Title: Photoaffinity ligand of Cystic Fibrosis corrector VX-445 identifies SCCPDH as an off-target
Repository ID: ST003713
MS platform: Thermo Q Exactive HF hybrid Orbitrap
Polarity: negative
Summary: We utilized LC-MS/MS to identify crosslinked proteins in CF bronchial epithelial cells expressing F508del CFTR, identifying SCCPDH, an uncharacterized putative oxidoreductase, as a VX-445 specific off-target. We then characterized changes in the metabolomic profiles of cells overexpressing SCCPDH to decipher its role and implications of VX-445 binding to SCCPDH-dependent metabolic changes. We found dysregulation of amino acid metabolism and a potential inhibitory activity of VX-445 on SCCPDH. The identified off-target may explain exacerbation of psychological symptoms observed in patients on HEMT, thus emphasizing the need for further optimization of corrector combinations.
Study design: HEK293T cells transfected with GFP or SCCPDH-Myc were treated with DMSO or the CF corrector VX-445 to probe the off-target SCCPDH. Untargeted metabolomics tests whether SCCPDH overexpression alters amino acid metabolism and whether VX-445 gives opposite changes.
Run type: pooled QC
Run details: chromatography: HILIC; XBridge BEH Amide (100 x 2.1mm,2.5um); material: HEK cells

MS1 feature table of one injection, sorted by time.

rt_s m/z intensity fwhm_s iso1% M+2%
264 94.925 1.8e5 3 - -
266 125.872 3.5e5 9 - -
267 92.928 6.4e5 4 - -
267 94.925 4.4e5 6 - -
267 307.112 2.3e5 6 13 -
267 146.045 2.2e5 6 - -
268 190.072 8.8e5 6 9 -
268 89.024 5.2e5 5 - -
268 161.842 3.9e5 9 - -
268 134.894 3.6e5 7 - -
268 256.822 2.7e5 6 - -
268 163.839 2.5e5 9 - -
269 259.816 1.2e6 6 - -
269 96.970 2.9e5 3 - -
269 132.867 2.7e5 4 - -
269 253.827 2.2e5 6 - -
269 219.845 3.2e5 6 - -
269 196.811 2.5e5 11 - -
269 155.865 1.8e5 6 - -
270 197.808 1.5e7 11 2 48
270 195.811 1.2e7 11 - -
270 160.841 5.7e6 9 - -
270 162.839 5.1e6 9 - -
270 255.822 3.7e6 6 - -
270 257.819 3.6e6 6 - -
270 201.802 1.5e6 11 2 -
270 164.836 1.4e6 9 6 46
270 158.846 3.4e5 9 - -
270 153.868 3.3e5 6 - -
270 258.819 2.7e5 6 13 29
270 221.842 2.4e5 6 - -
270 261.813 1.8e5 7 - -
270 164.839 1.2e6 7 - -
270 162.842 1.1e6 7 - -
270 193.815 6.9e5 11 - -
270 89.024 4.7e5 3 - -
270 96.970 3.2e5 3 - -
270 159.845 3.0e5 9 - -
271 92.928 6.6e5 3 - -
271 168.832 2.8e5 7 - -
272 92.928 6.4e5 1 - -
272 116.003 1.9e5 5 - -
273 207.836 6.9e5 4 - -
273 205.839 6.4e5 5 - -
273 209.833 2.3e5 5 - -
273 127.870 2.2e5 10 - -
273 179.840 2.1e5 4 - -
273 181.837 2.1e5 4 - -
275 89.024 5.4e5 3 - -
278 134.865 2.2e5 13 - -
279 112.985 3.9e5 8 - -
282 89.024 5.0e5 8 - -
285 188.056 2.8e5 5 - -
287 132.867 2.0e5 4 - -
289 112.985 4.0e5 15 - -
291 89.024 5.5e5 5 - -
292 206.101 4.8e5 5 - -
293 164.071 5.4e5 5 - -
294 172.121 2.0e6 5 10 1
294 231.932 2.3e5 7 - -
295 89.024 5.3e5 15 - -
295 240.109 2.2e5 6 13 -
298 112.985 4.2e5 4 - -
304 174.040 2.2e6 5 7 1
309 112.985 4.3e5 11 - -
309 128.035 2.7e5 1 - -
313 128.035 9.1e5 5 - -
315 112.985 4.2e5 6 - -
317 89.024 4.2e5 17 - -
320 112.985 4.4e5 4 - -
321 112.985 4.4e5 1 - -
322 146.045 2.9e5 3 6 -
323 112.985 4.0e5 3 - -
325 130.957 3.9e5 2 - -
326 884.614 2.3e5 6 - -
326 466.803 1.8e5 7 - -
327 128.959 6.7e6 5 3 8
327 296.882 7.2e5 6 5 22
327 380.844 6.6e5 7 7 28
327 800.653 3.1e5 6 60 78
327 716.691 3.1e5 7 34 63
327 464.805 4.8e5 7 9 -
327 548.767 4.8e5 7 8 45
327 632.729 3.4e5 7 11 53
327 212.921 2.9e5 5 - -
327 886.613 2.0e5 6 29 33
327 885.614 1.8e5 6 - -
334 89.024 3.5e5 4 - -
334 112.985 4.7e5 4 - -
337 112.985 5.0e5 4 - -
338 89.024 3.8e5 6 - -
340 89.024 3.3e5 5 - -
341 116.928 1.8e5 15 - -
345 112.985 4.9e5 8 - -
345 89.024 3.2e5 3 - -
356 112.985 4.7e5 2 - -
357 89.024 3.4e5 4 - -
360 89.024 3.7e5 5 - -
360 116.928 2.2e5 8 - -
360 180.066 4.4e5 4 11 -
